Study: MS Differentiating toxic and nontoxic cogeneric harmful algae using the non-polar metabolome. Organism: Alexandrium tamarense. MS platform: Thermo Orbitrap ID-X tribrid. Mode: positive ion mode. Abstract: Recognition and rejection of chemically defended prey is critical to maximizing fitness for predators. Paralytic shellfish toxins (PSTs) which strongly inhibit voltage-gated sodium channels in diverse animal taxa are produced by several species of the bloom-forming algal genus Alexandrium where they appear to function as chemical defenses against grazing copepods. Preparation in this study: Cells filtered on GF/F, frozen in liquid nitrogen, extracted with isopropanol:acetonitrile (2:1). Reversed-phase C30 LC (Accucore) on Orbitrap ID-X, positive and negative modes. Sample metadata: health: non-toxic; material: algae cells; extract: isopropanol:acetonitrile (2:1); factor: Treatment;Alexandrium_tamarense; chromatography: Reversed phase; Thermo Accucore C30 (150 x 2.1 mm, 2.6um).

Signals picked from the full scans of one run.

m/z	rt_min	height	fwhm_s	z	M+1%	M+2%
214.141	0.73	1.0e6	3	-	-	-
202.180	0.74	2.1e6	3	1	14	-
160.133	0.74	1.1e6	3	-	-	-
488.978	0.74	5.4e5	3	-	-	-
166.086	0.74	5.4e5	4	-	-	-
768.477	0.74	5.0e5	6	2	118	-
547.680	0.74	4.5e5	3	3	66	-
694.924	0.74	4.5e5	4	2	70	-
638.876	0.74	4.3e5	3	-	-	-
766.480	0.74	4.2e5	4	-	-	-
174.149	0.75	2.2e6	3	1	12	-
180.102	0.75	1.9e6	4	1	10	-
658.411	0.75	1.6e6	3	2	66	-
636.398	0.75	1.5e6	4	2	72	-
614.385	0.75	1.4e6	4	2	68	-
445.288	0.75	1.4e6	4	2	36	-
872.542	0.75	1.2e6	4	1	47	-
592.372	0.75	1.2e6	4	2	66	-
702.438	0.75	1.2e6	4	2	83	-
252.144	0.75	1.2e6	3	-	-	-
151.035	0.75	1.1e6	3	-	-	-
724.451	0.75	1.1e6	4	2	61	-
245.113	0.75	9.7e5	4	-	-	-
170.066	0.75	9.2e5	4	-	-	-
227.139	0.75	8.3e5	3	-	-	-
650.396	0.75	8.2e5	4	2	43	-
672.409	0.75	6.6e5	3	2	73	-
548.346	0.75	6.3e5	4	2	71	-
606.370	0.75	6.3e5	3	2	53	-
960.595	0.75	5.6e5	3	-	-	-
369.127	0.75	5.3e5	3	-	-	-
526.333	0.75	5.3e5	4	-	-	-
584.357	0.75	4.9e5	5	2	83	-
540.330	0.75	4.8e5	3	-	-	-
877.498	0.75	4.8e5	2	1	49	-
660.889	0.75	4.8e5	2	-	-	-
760.461	0.75	4.7e5	3	-	-	-
927.662	0.75	4.6e5	4	1	49	-
518.329	0.75	4.6e5	4	3	96	-
193.089	0.75	4.5e5	3	-	-	-
402.212	0.75	4.0e5	4	-	-	-
246.206	0.75	3.8e5	2	-	-	-
616.863	0.75	3.8e5	3	-	-	-
657.367	0.75	2.8e6	3	1	37	-
371.227	0.75	2.0e6	2	-	-	-
701.393	0.75	1.9e6	3	1	42	-
702.497	0.75	1.8e6	2	1	35	-
828.516	0.75	1.7e6	4	1	35	-
680.424	0.75	1.4e6	3	2	65	-
745.419	0.75	1.3e6	3	1	43	-
489.314	0.75	1.2e6	4	2	56	-
401.262	0.75	1.2e6	4	2	51	-
789.446	0.75	1.1e6	3	1	37	-
533.340	0.75	9.8e5	3	2	42	-
916.569	0.75	9.0e5	4	1	52	-
570.359	0.75	8.6e5	4	2	69	-
555.354	0.75	7.9e5	3	-	-	-
181.108	0.75	7.9e5	3	-	-	-
833.472	0.75	7.8e5	3	1	35	-
329.134	0.75	7.4e5	4	-	-	-
171.149	0.75	6.8e5	4	-	-	-
628.383	0.75	6.7e5	4	2	51	-
152.071	0.75	6.6e5	3	-	-	-
503.654	0.75	6.4e5	2	3	62	-
716.435	0.75	5.9e5	3	2	80	-
179.074	0.75	5.5e5	4	-	-	-
621.393	0.75	5.1e5	4	-	-	-
577.366	0.75	5.0e5	4	-	-	-
790.490	0.75	4.4e5	3	2	86	-
392.749	0.75	4.3e5	3	-	-	-
573.252	0.75	4.2e5	2	-	-	-
474.303	0.75	4.2e5	3	3	92	-
784.490	0.76	3.0e6	4	1	37	-
261.131	0.76	2.8e6	2	-	-	-
409.183	0.76	2.5e6	3	1	13	-
365.157	0.76	2.4e6	3	-	-	-
423.275	0.76	1.7e6	4	2	38	-
497.236	0.76	1.7e6	3	1	24	-
415.254	0.76	1.5e6	3	1	18	-
260.113	0.76	1.5e6	4	-	-	-
379.249	0.76	1.3e6	3	-	-	-
217.105	0.76	1.2e6	3	-	-	-
464.334	0.76	1.2e6	3	2	49	-
629.315	0.76	1.1e6	3	-	-	-
467.301	0.76	1.1e6	4	2	47	-
321.131	0.76	9.4e5	3	-	-	-
673.341	0.76	8.8e5	3	-	-	-
746.464	0.76	8.1e5	4	2	67	-
568.296	0.76	8.0e5	4	1	29	-
548.364	0.76	7.5e5	4	1	25	-
511.327	0.76	6.5e5	6	2	67	-
459.280	0.76	6.4e5	3	-	-	-
184.032	0.76	6.1e5	2	-	-	-
694.422	0.76	5.7e5	4	1	55	-
1048.647	0.76	4.9e5	3	-	-	-
1004.621	0.76	4.6e5	4	1	47	-
314.085	0.76	4.3e5	2	-	-	-
370.736	0.76	4.2e5	4	-	-	-
277.105	0.76	4.1e5	2	-	-	-
239.149	0.77	2.7e6	3	1	8	-
495.278	0.77	2.6e6	3	-	-	-
227.057	0.77	2.2e6	2	-	-	-
539.304	0.77	2.1e6	2	-	-	-
583.330	0.77	1.8e6	2	-	-	-
541.262	0.77	1.7e6	4	-	-	-
328.233	0.77	1.6e6	3	1	17	-
416.285	0.77	1.6e6	3	-	-	-
627.356	0.77	1.3e6	3	-	-	-
585.288	0.77	1.2e6	3	1	46	-
200.164	0.77	1.0e6	3	-	-	-
643.330	0.77	8.7e5	2	-	-	-
886.558	0.77	8.4e5	4	-	-	-
687.357	0.77	8.3e5	2	-	-	-
671.383	0.77	8.0e5	2	-	-	-
562.343	0.77	6.8e5	5	-	-	-
452.296	0.77	6.2e5	4	-	-	-
738.448	0.77	6.0e5	4	-	-	-
692.406	0.77	5.9e5	4	-	-	-
648.380	0.77	5.6e5	4	-	-	-
364.243	0.77	5.3e5	2	-	-	-
604.354	0.77	4.1e5	4	-	-	-
166.065	0.77	4.1e5	4	-	-	-
256.175	0.77	4.0e5	2	-	-	-
385.243	0.78	3.6e6	4	1	20	-
467.225	0.78	3.0e6	3	-	-	-
798.506	0.78	3.0e6	3	1	35	-
319.173	0.78	2.6e6	2	1	13	-
511.251	0.78	2.6e6	3	1	22	-
372.259	0.78	2.4e6	4	1	12	-
238.086	0.78	2.3e6	3	1	15	15
555.278	0.78	1.8e6	2	1	32	-
351.066	0.78	1.8e6	3	1	37	23
599.304	0.78	1.6e6	2	-	-	-
153.034	0.78	1.6e6	3	-	-	-
475.325	0.78	1.5e6	3	-	-	-
332.129	0.78	1.4e6	3	-	-	-
842.532	0.78	1.4e6	4	1	47	-
335.147	0.78	1.3e6	2	-	-	-
460.312	0.78	1.0e6	4	1	28	-
408.270	0.78	1.0e6	4	-	-	-
562.380	0.78	9.2e5	2	-	-	-
195.123	0.78	8.7e5	3	-	-	-
504.338	0.78	8.6e5	4	-	-	-
311.108	0.78	7.5e5	2	-	-	-
386.257	0.78	7.3e5	4	2	62	-
566.428	0.78	7.2e5	2	-	-	-
284.207	0.78	6.6e5	4	-	-	-
372.223	0.78	5.9e5	3	-	-	-
518.317	0.78	5.6e5	4	-	-	-
169.110	0.78	5.2e5	3	-	-	-
592.390	0.78	5.2e5	4	-	-	-
473.295	0.78	4.8e5	2	-	-	-
930.584	0.78	4.6e5	2	-	-	-
195.061	0.78	4.1e5	5	-	-	-
342.212	0.78	3.8e5	3	-	-	-
504.301	0.78	3.8e5	3	-	-	-
267.014	0.78	3.8e5	5	-	-	-
386.275	0.79	3.2e6	3	1	23	-
696.538	0.79	2.4e6	3	1	35	-
227.175	0.79	2.1e6	3	1	9	-
905.680	0.79	1.7e6	4	1	44	-
171.044	0.79	1.4e6	7	-	-	-
340.259	0.79	1.4e6	4	1	22	-
253.165	0.79	1.3e6	3	-	-	-
256.082	0.79	1.2e6	5	1	23	-
216.123	0.79	1.0e6	3	-	-	-
173.448	0.79	9.4e5	3	-	-	-
321.137	0.79	9.3e5	2	-	-	-
430.283	0.79	8.7e5	3	-	-	-
518.353	0.79	8.5e5	3	-	-	-
270.191	0.79	8.0e5	3	-	-	-
766.617	0.79	7.1e5	3	-	-	-
780.632	0.79	4.6e5	4	-	-	-
194.060	0.80	3.1e6	6	1	13	-
430.301	0.80	2.1e6	3	1	23	-
342.249	0.80	2.0e6	4	1	18	-
306.118	0.80	1.3e6	3	-	-	-
258.097	0.80	1.3e6	3	-	-	-
276.108	0.80	1.2e6	3	-	-	-
498.401	0.80	1.1e6	4	1	38	-
474.327	0.80	8.8e5	3	-	-	-
173.449	0.80	7.8e5	5	-	-	-
386.238	0.80	6.6e5	4	-	-	-
430.265	0.80	5.5e5	4	-	-	-
416.249	0.80	3.9e5	3	-	-	-
213.091	0.81	1.5e6	7	-	-	-
332.170	0.81	1.1e6	4	-	-	-
389.192	0.81	5.9e5	3	-	-	-
242.139	0.81	5.2e5	3	-	-	-
574.286	0.81	4.0e5	3	-	-	-
298.222	0.81	3.9e5	3	-	-	-
153.034	0.82	1.2e6	2	-	-	-
386.269	0.82	6.3e5	3	-	-	-
344.170	0.82	6.0e5	6	1	26	-
374.181	0.82	5.5e5	3	-	-	-
344.134	0.82	5.4e5	2	-	-	-
400.233	0.82	4.5e5	4	-	-	-
576.302	0.82	4.2e5	6	-	-	-
388.197	0.83	7.4e5	4	1	31	-
464.322	0.83	7.3e5	4	-	-	-
414.248	0.83	4.6e5	3	-	-	-
314.160	0.83	4.2e5	4	-	-	-
394.222	0.83	4.1e5	5	-	-	-
768.365	0.83	4.0e5	2	-	-	-
232.154	0.83	3.9e5	5	-	-	-
608.343	0.84	9.1e5	6	-	-	-
330.191	0.84	4.6e5	4	-	-	-
426.249	0.84	4.6e5	5	-	-	-
288.181	0.84	4.0e5	4	-	-	-
466.244	0.84	4.0e5	4	-	-	-
304.121	0.84	3.7e5	4	-	-	-
372.202	0.85	9.0e5	5	-	-	-
610.359	0.85	8.9e5	7	1	33	-
354.984	0.85	7.5e5	5	-	-	-
424.233	0.85	7.1e5	4	1	28	39
732.396	0.85	6.6e5	5	1	37	-
626.353	0.85	5.4e5	8	-	-	-
364.212	0.85	5.3e5	4	-	-	-
271.144	0.85	5.2e5	3	-	-	-
748.390	0.85	5.1e5	4	1	54	-
246.170	0.85	4.3e5	4	-	-	-
316.175	0.85	4.2e5	5	-	-	-
356.207	0.85	4.0e5	4	-	-	-
193.078	0.85	3.9e5	3	-	-	-
344.207	0.86	1.3e6	4	-	-	-
239.128	0.86	9.0e5	4	-	-	-
730.380	0.86	8.5e5	6	1	46	-
291.123	0.86	8.2e5	4	-	-	-
267.123	0.86	7.5e5	5	-	-	-
412.233	0.86	6.5e5	6	-	-	-
251.185	0.86	6.3e5	4	-	-	-
574.359	0.86	5.9e5	5	1	42	-
462.306	0.86	5.5e5	4	1	27	-
372.165	0.86	5.4e5	4	-	-	-
340.139	0.86	5.3e5	4	-	-	-
356.280	0.86	4.5e5	4	-	-	-
714.385	0.86	9.3e5	6	1	46	-
417.223	0.86	7.0e5	3	-	-	-
249.112	0.86	5.5e5	5	-	-	-
414.195	0.86	5.4e5	4	-	-	-
309.227	0.87	6.2e5	4	-	-	-
746.375	0.87	4.2e5	6	1	58	-
370.222	0.87	4.1e5	7	-	-	-
398.254	0.88	7.1e5	8	1	23	-
534.327	0.88	6.9e5	4	1	26	-
489.269	0.88	4.9e5	4	-	-	-
410.217	0.88	4.4e5	6	-	-	-
281.138	0.88	4.0e5	6	-	-	-
351.180	0.89	2.3e6	4	1	24	-
336.228	0.89	6.0e5	4	1	22	-
226.180	0.89	5.7e5	3	-	-	-
466.280	0.89	4.6e5	7	1	34	-
436.269	0.89	4.2e5	12	-	-	-
724.375	0.89	4.0e5	7	-	-	-
345.272	0.90	1.8e6	4	1	23	-
347.149	0.90	1.6e6	4	1	19	-
171.149	0.90	1.3e6	3	-	-	-
274.093	0.90	7.9e5	4	1	13	-
275.139	0.90	7.8e5	3	-	-	-
181.122	0.90	4.3e5	7	-	-	-
257.128	0.91	1.6e6	3	1	15	-
396.238	0.91	1.1e6	6	1	24	-
343.259	0.91	1.1e6	3	1	19	-
292.104	0.91	1.1e6	4	1	14	-
237.149	0.91	8.6e5	4	1	13	-
384.296	0.91	5.3e5	3	-	-	-
305.175	0.91	4.2e5	6	-	-	-
592.348	0.91	4.0e5	10	1	40	-
348.326	0.92	8.0e5	4	1	27	-
376.233	0.92	5.8e5	3	1	24	-
333.133	0.92	4.1e5	4	-	-	-
319.154	0.92	3.9e5	9	-	-	-
600.411	0.93	5.5e5	4	1	35	-
404.228	0.93	4.3e5	4	-	-	-
550.387	0.93	3.8e5	4	2	68	-
432.259	0.94	7.8e5	4	1	31	-
506.361	0.94	6.5e5	3	2	48	-
906.636	0.95	1.7e6	4	1	40	16
950.662	0.95	1.1e6	4	1	50	16
484.348	0.95	7.8e5	3	2	39	-
451.165	0.95	6.8e5	6	1	22	-
528.374	0.95	5.6e5	4	2	57	-
462.335	0.95	5.6e5	4	2	44	-
698.390	0.95	5.0e5	12	-	-	-
994.688	0.95	4.8e5	4	1	51	-
818.584	0.96	2.4e6	4	1	43	13
862.610	0.96	2.1e6	4	1	42	14
730.531	0.96	2.0e6	4	1	45	10
686.505	0.96	1.4e6	4	1	45	-
642.479	0.96	8.3e5	4	1	31	-
442.337	0.96	6.0e5	3	1	24	-
619.479	0.96	5.8e5	4	1	36	-
560.307	0.96	4.0e5	7	1	31	-
440.322	0.96	3.9e5	4	2	31	-
346.310	0.96	3.8e5	6	-	-	-
312.217	0.96	3.7e5	3	-	-	-
774.558	0.97	2.6e6	4	1	47	11
553.262	0.97	2.6e6	4	1	31	-
531.280	0.97	6.9e5	4	1	28	-
586.359	0.97	5.1e5	4	1	30	-
420.274	0.97	5.1e5	7	-	-	-
263.164	0.97	4.9e5	4	-	-	-
598.453	0.97	4.3e5	4	1	34	-
271.169	0.97	4.0e5	4	-	-	-
357.275	0.98	6.2e5	4	1	24	-
289.180	0.98	5.8e5	4	1	23	-
273.123	0.98	5.1e5	4	-	-	-
283.154	0.98	8.5e5	3	1	13	-
334.238	0.98	7.4e5	4	1	23	-
528.353	0.98	7.4e5	4	1	28	-
223.133	0.98	5.6e5	3	-	-	-
271.144	0.98	4.3e5	3	-	-	-
228.196	0.99	1.2e6	4	1	14	-
291.195	0.99	5.6e5	4	-	-	-
328.212	0.99	5.5e5	4	-	-	-
384.274	0.99	4.1e5	13	1	25	-
221.165	1.00	1.2e6	3	-	-	-
382.259	1.00	1.1e6	9	1	22	-
712.369	1.00	5.5e5	6	1	38	-
524.322	1.00	4.0e5	4	1	24	-
388.246	1.01	1.0e6	3	1	22	-
430.293	1.01	6.3e5	3	-	-	-
453.278	1.01	3.9e5	4	-	-	-
500.379	1.02	4.6e5	4	1	21	-
380.243	1.02	4.6e5	12	1	30	-
408.220	1.02	4.2e5	4	1	30	-
199.180	1.02	4.2e5	3	-	-	-
354.227	1.02	4.0e5	7	-	-	-
578.369	1.03	2.3e6	8	1	34	7
309.087	1.03	1.4e6	4	1	19	-
386.171	1.04	1.2e6	4	1	20	-
576.353	1.04	1.0e6	4	1	37	-
594.364	1.05	1.2e6	10	-	-	-
649.467	1.05	5.2e5	3	-	-	-
724.406	1.05	4.7e5	8	1	44	-
671.449	1.06	7.6e5	4	1	56	17
371.290	1.07	7.7e5	4	1	24	-
271.144	1.08	2.1e6	4	1	16	-
449.349	1.08	5.9e5	3	1	29	-
595.367	1.08	4.5e5	9	-	-	-
710.426	1.10	1.2e6	4	1	43	10
415.246	1.10	5.6e5	4	1	25	-
558.421	1.10	4.9e5	4	1	33	-
740.437	1.10	3.8e5	8	1	46	-
682.395	1.10	1.1e6	6	1	41	10
343.296	1.10	1.1e6	3	1	21	-
708.411	1.10	4.0e5	22	1	51	-
364.248	1.10	3.7e5	10	1	25	-
470.332	1.11	4.5e5	2	1	35	-
655.167	1.12	4.9e5	3	-	-	-
514.359	1.12	4.6e5	3	1	23	-
503.312	1.14	2.0e6	4	1	33	-
702.494	1.14	1.2e6	3	1	49	8
459.249	1.14	1.2e6	4	-	-	-
486.266	1.14	6.1e5	3	1	36	-
1069.716	1.14	5.1e5	5	1	69	44
1086.743	1.14	5.0e5	4	1	67	-
442.259	1.15	1.8e6	4	1	32	-
516.332	1.15	1.8e6	3	1	23	-
437.193	1.15	1.6e6	4	1	28	-
397.201	1.15	1.5e6	3	1	27	-
488.301	1.15	7.4e5	3	1	25	-
371.183	1.15	4.0e5	3	-	-	-
823.289	1.16	7.6e5	4	1	43	34
567.313	1.16	4.3e5	3	1	43	-
623.112	1.17	2.9e6	4	1	22	24
536.007	1.17	2.8e6	4	1	17	24
637.127	1.17	2.2e6	4	1	17	24
244.264	1.17	5.9e5	4	1	21	-
581.065	1.18	1.5e6	4	1	19	30
271.144	1.18	9.6e5	3	-	-	-
591.087	1.18	9.6e5	4	1	24	57
662.463	1.18	9.1e5	4	1	46	-
327.008	1.18	5.5e5	5	1	10	42
432.251	1.19	3.7e6	4	1	22	-
387.193	1.19	1.9e6	4	1	22	-
639.387	1.19	5.1e5	4	1	42	-
488.314	1.19	4.6e5	4	1	30	-
290.124	1.20	7.9e5	3	1	15	-
474.298	1.20	6.7e5	3	1	27	-
758.563	1.20	5.5e5	5	1	44	11
332.316	1.20	5.3e5	3	1	21	-
230.248	1.20	4.6e5	3	-	-	-
890.641	1.21	4.6e5	5	1	57	17
846.615	1.21	6.7e5	5	1	38	17
802.589	1.21	5.3e5	6	1	53	19
472.267	1.21	5.3e5	3	1	18	-
366.264	1.22	7.3e5	8	1	35	-
281.081	1.22	6.6e5	4	1	17	14
958.552	1.22	5.6e5	4	1	47	18
372.274	1.23	2.3e6	4	1	19	-
695.325	1.23	1.3e6	3	1	38	-
718.401	1.23	5.9e5	3	1	34	-
337.237	1.23	4.5e5	4	-	-	-
277.180	1.23	3.9e5	4	1	15	-
508.327	1.24	2.4e6	4	1	31	4
655.167	1.24	5.7e5	4	1	41	18
696.411	1.25	1.4e6	7	1	41	10
701.366	1.25	4.4e5	6	1	45	12
724.442	1.26	2.6e6	7	1	48	10
